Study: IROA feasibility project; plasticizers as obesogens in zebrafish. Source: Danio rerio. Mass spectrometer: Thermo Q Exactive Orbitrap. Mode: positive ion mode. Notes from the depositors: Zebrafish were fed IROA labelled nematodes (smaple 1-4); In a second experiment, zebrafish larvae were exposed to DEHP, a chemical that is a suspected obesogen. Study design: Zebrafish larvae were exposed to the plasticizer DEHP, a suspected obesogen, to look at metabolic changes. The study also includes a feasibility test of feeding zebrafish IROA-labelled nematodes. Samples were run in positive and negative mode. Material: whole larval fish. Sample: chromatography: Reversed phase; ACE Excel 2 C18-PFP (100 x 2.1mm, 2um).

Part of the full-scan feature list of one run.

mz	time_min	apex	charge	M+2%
125.082	0.06	2.0e5	-	-
121.966	0.06	2.1e5	-	-
88.050	0.06	2.0e5	-	-
223.068	0.06	1.5e5	-	-
86.035	0.06	9.6e4	-	-
97.051	0.06	8.5e4	-	-
155.974	0.06	2.6e5	-	-
338.342	0.06	2.2e5	-	-
329.916	0.06	1.7e5	-	-
85.051	0.06	1.6e5	-	-
359.818	0.06	1.6e5	-	-
165.113	0.06	1.3e5	-	-
177.979	0.06	4.3e4	-	-
143.081	0.06	1.8e5	-	-
130.533	0.06	1.4e5	-	-
125.071	0.06	1.2e5	-	-
119.517	0.06	1.1e5	-	-
86.006	0.06	9.4e4	-	-
209.946	0.06	5.2e4	-	-
102.509	0.07	3.2e5	-	-
91.009	0.07	3.2e5	-	-
205.017	0.07	2.9e5	-	-
78.501	0.07	2.8e5	-	-
119.025	0.07	2.5e5	-	-
132.531	0.07	2.2e5	-	-
188.978	0.07	2.0e5	-	-
142.991	0.07	1.7e5	-	-
147.477	0.07	1.7e5	-	-
119.523	0.07	1.6e5	-	-
226.012	0.07	1.5e5	-	-
213.982	0.07	1.5e5	-	-
136.468	0.07	1.4e5	-	-
318.887	0.07	1.3e5	-	-
70.991	0.07	1.2e5	-	-
123.091	0.07	1.2e5	-	-
118.028	0.07	1.2e5	-	-
108.015	0.07	1.1e5	-	-
87.055	0.07	9.1e4	-	-
116.529	0.07	4.0e4	-	-
185.983	0.07	3.3e5	-	-
